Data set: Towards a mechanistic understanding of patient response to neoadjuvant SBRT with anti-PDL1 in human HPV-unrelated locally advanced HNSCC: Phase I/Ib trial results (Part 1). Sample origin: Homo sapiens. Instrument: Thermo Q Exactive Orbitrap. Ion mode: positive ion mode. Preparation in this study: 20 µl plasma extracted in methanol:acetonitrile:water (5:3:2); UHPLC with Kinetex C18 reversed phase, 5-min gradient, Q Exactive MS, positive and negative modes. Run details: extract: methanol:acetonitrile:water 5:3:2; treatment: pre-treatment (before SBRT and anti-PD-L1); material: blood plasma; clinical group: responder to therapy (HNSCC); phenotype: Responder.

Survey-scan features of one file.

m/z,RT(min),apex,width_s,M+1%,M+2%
203.102,4.44,3.6e4,5,-,-
75.101,4.44,3.4e4,4,-,-
110.009,4.44,3.4e4,4,-,-
102.013,4.44,2.8e4,3,-,-
293.233,4.44,5.4e4,3,-,-
91.028,4.44,5.3e4,9,-,-
140.034,4.44,4.2e4,11,-,-
188.128,4.44,4.1e4,11,-,-
642.108,4.44,3.9e4,5,-,-
521.136,4.44,3.8e4,17,-,-
338.016,4.44,3.6e4,4,-,-
107.071,4.44,3.0e4,4,-,-
332.057,4.45,3.8e4,9,-,-
228.232,4.45,3.6e4,9,-,-
198.112,4.45,3.2e4,2,-,-
186.981,4.45,2.8e4,4,-,-
357.066,4.47,2.8e4,3,-,-
212.091,4.47,4.0e4,17,-,-
253.216,4.47,3.0e4,5,-,-
373.016,4.48,4.5e4,8,-,-
213.148,4.48,4.2e4,4,-,-
130.123,4.48,3.8e4,12,-,-
156.077,4.48,3.5e4,5,-,-
113.096,4.48,2.3e4,2,-,-
85.040,4.48,3.9e4,24,-,-
194.117,4.48,3.4e4,13,-,-
198.097,4.49,3.3e4,4,-,-
150.055,4.49,3.0e4,8,-,-
73.533,4.50,2.8e4,2,-,-
691.010,4.51,4.2e4,4,-,-
214.122,4.51,3.0e4,10,-,-
109.023,4.51,2.9e4,3,-,-
214.107,4.51,2.5e4,5,-,-
332.206,4.51,4.0e4,21,-,-
290.310,4.52,5.6e4,2,-,-
182.117,4.52,2.6e4,6,-,-
295.925,4.53,5.2e4,2,-,-
293.231,4.54,4.7e4,2,-,-
447.099,4.54,4.7e4,17,-,-
607.169,4.54,4.3e4,2,-,-
354.012,4.54,3.4e4,3,-,-
332.057,4.54,3.4e4,8,-,-
100.048,4.54,3.1e4,15,-,-
202.144,4.54,2.9e4,3,-,-
357.008,4.54,5.0e4,20,-,-
203.102,4.54,3.8e4,17,-,-
198.112,4.54,3.2e4,3,-,-
297.243,4.54,3.0e4,8,-,-
150.091,4.55,3.5e4,13,-,-
111.064,4.55,2.7e4,7,-,-
152.082,4.55,2.6e4,6,-,-
335.019,4.56,4.0e4,3,-,-
140.070,4.57,1.0e5,4,-,-
292.962,4.57,4.5e4,15,-,-
235.133,4.57,3.9e4,4,-,-
214.107,4.57,2.8e4,4,-,-
355.011,4.58,1.0e5,18,-,-
369.351,4.58,3.2e4,2,-,-
374.098,4.58,3.2e4,7,-,-
253.216,4.58,3.7e4,3,-,-
293.234,4.58,3.0e4,3,-,-
124.059,4.59,3.4e4,4,-,-
359.007,4.59,3.3e4,11,-,-
133.101,4.59,2.7e4,4,-,-
115.070,4.60,2.7e4,6,-,-
107.086,4.60,3.6e4,4,-,-
129.091,4.60,2.9e4,3,-,-
135.003,4.61,3.7e4,6,-,-
295.925,4.61,6.3e4,3,-,-
110.522,4.61,3.6e4,2,-,-
94.066,4.61,3.4e4,13,-,-
140.070,4.62,1.1e5,4,-,-
125.023,4.62,3.2e4,3,-,-
95.044,4.63,3.7e4,3,-,-
113.096,4.63,3.0e4,2,-,-
225.185,4.63,2.7e4,3,-,-
293.231,4.63,3.7e4,3,-,-
352.015,4.63,3.6e4,8,-,-
109.065,4.63,3.6e4,3,-,-
137.071,4.63,3.5e4,11,-,-
539.145,4.63,3.3e4,7,-,-
131.061,4.63,3.2e4,11,-,-
227.164,4.63,3.0e4,2,-,-
293.007,4.63,3.0e4,5,-,-
190.107,4.63,2.9e4,3,-,-
228.232,4.64,3.1e4,20,-,-
521.117,4.64,3.0e4,8,-,-
212.091,4.64,4.0e4,28,-,-
406.138,4.64,3.1e4,5,-,-
171.076,4.64,3.0e4,5,-,-
667.175,4.65,3.3e4,6,-,-
210.112,4.65,3.0e4,5,-,-
91.028,4.66,3.6e4,13,-,-
188.092,4.66,3.4e4,28,-,-
85.048,4.66,3.0e4,2,-,-
224.128,4.66,2.5e4,4,-,-
103.087,4.67,2.8e4,4,-,-
159.102,4.67,2.9e4,7,-,-
253.216,4.69,3.5e4,6,-,-
268.978,4.69,3.0e4,18,-,-
658.224,4.70,5.0e4,5,-,-
173.079,4.70,4.0e4,11,-,-
374.098,4.70,3.9e4,5,-,-
338.017,4.70,3.5e4,14,-,-
612.160,4.70,3.5e4,8,-,-
210.061,4.70,3.4e4,5,-,-
332.048,4.70,3.4e4,4,-,-
335.019,4.70,3.1e4,7,-,-
182.058,4.70,3.0e4,8,-,-
113.108,4.70,2.6e4,2,-,-
95.050,4.70,3.0e4,2,-,-
331.283,4.71,3.7e4,17,-,-
237.221,4.71,3.1e4,5,-,-
269.107,4.71,3.0e4,2,-,-
140.070,4.72,7.9e4,3,-,-
429.089,4.72,4.1e4,4,-,-
124.059,4.72,3.8e4,8,-,-
359.027,4.72,3.6e4,4,-,-
357.066,4.72,3.5e4,13,-,-
174.076,4.72,3.5e4,32,-,-
168.055,4.72,3.5e4,3,-,-
133.101,4.72,3.4e4,18,-,-
207.032,4.72,3.3e4,5,-,-
109.065,4.72,3.0e4,4,-,-
118.065,4.72,2.9e4,3,-,-
107.086,4.72,2.8e4,6,-,-
213.148,4.72,2.9e4,5,-,-
126.046,4.72,2.5e4,3,-,-
118.058,4.73,3.1e4,4,-,-
69.071,4.73,3.3e4,6,-,-
178.991,4.73,3.0e4,2,-,-
139.039,4.73,2.8e4,4,-,-
183.086,4.73,2.5e4,4,-,-
225.185,4.75,3.3e4,8,-,-
113.096,4.75,2.9e4,9,-,-
150.055,4.76,3.1e4,9,-,-
127.075,4.76,9.0e4,28,-,-
129.091,4.76,3.7e4,13,-,-
88.113,4.76,2.9e4,7,-,-
171.076,4.76,2.9e4,5,-,-
181.988,4.76,2.9e4,9,-,-
148.097,4.76,2.8e4,2,-,-
113.108,4.76,2.8e4,2,-,-
388.046,4.77,2.9e4,4,-,-
182.117,4.77,2.8e4,4,-,-
131.061,4.78,4.4e4,14,-,-
111.064,4.78,4.3e4,3,-,-
94.066,4.78,3.3e4,10,-,-
75.101,4.78,3.0e4,6,-,-
157.049,4.79,3.5e4,21,-,-
406.138,4.79,3.2e4,4,-,-
297.243,4.79,2.9e4,3,-,-
150.027,4.80,3.2e4,7,-,-
176.071,4.80,2.8e4,4,-,-
178.990,4.80,3.1e4,5,-,-
179.106,4.80,2.8e4,5,-,-
190.107,4.81,3.7e4,6,-,-
350.014,4.81,3.0e4,1,-,-
210.112,4.81,2.9e4,6,-,-
227.164,4.81,2.7e4,5,-,-
208.097,4.82,3.1e4,18,-,-
221.117,4.82,2.8e4,12,-,-
352.016,4.83,3.6e4,6,-,-
208.039,4.83,2.9e4,5,-,-
204.123,4.84,3.3e4,5,-,-
217.082,4.84,3.3e4,3,-,-
171.076,4.84,3.0e4,10,-,-
139.039,4.84,2.6e4,3,-,-
134.060,4.84,2.5e4,3,-,-
144.037,4.84,2.3e4,3,-,-
182.117,4.84,2.7e4,3,-,-
214.107,4.85,3.0e4,8,-,-
97.515,4.86,2.5e4,2,-,-
354.012,4.86,2.5e4,4,-,-
126.046,4.86,2.2e4,4,-,-
539.145,4.87,2.7e4,8,-,-
210.112,4.88,3.1e4,6,-,-
127.075,4.88,8.7e4,3,-,-
207.032,4.88,3.8e4,6,-,-
521.118,4.88,3.3e4,5,-,-
193.122,4.88,2.9e4,8,-,-
359.028,4.88,2.9e4,4,-,-
169.046,4.88,2.9e4,3,-,-
140.996,4.88,2.8e4,4,-,-
658.224,4.88,2.8e4,2,-,-
406.138,4.89,3.5e4,6,-,-
168.055,4.90,2.9e4,4,-,-
113.108,4.91,3.3e4,7,-,-
76.077,4.91,2.8e4,7,-,-
117.960,4.91,2.8e4,2,-,-
208.039,4.91,2.6e4,2,-,-
168.016,4.91,2.6e4,4,-,-
127.075,4.93,8.7e4,5,-,-
109.023,4.93,3.0e4,4,-,-
429.088,4.93,2.7e4,4,-,-
357.066,4.94,3.5e4,11,-,-
198.112,4.94,3.0e4,9,-,-
332.206,4.94,2.8e4,7,-,-
172.206,4.94,2.6e4,5,-,-
139.039,4.94,2.3e4,3,-,-
100.012,4.95,3.1e4,3,-,-
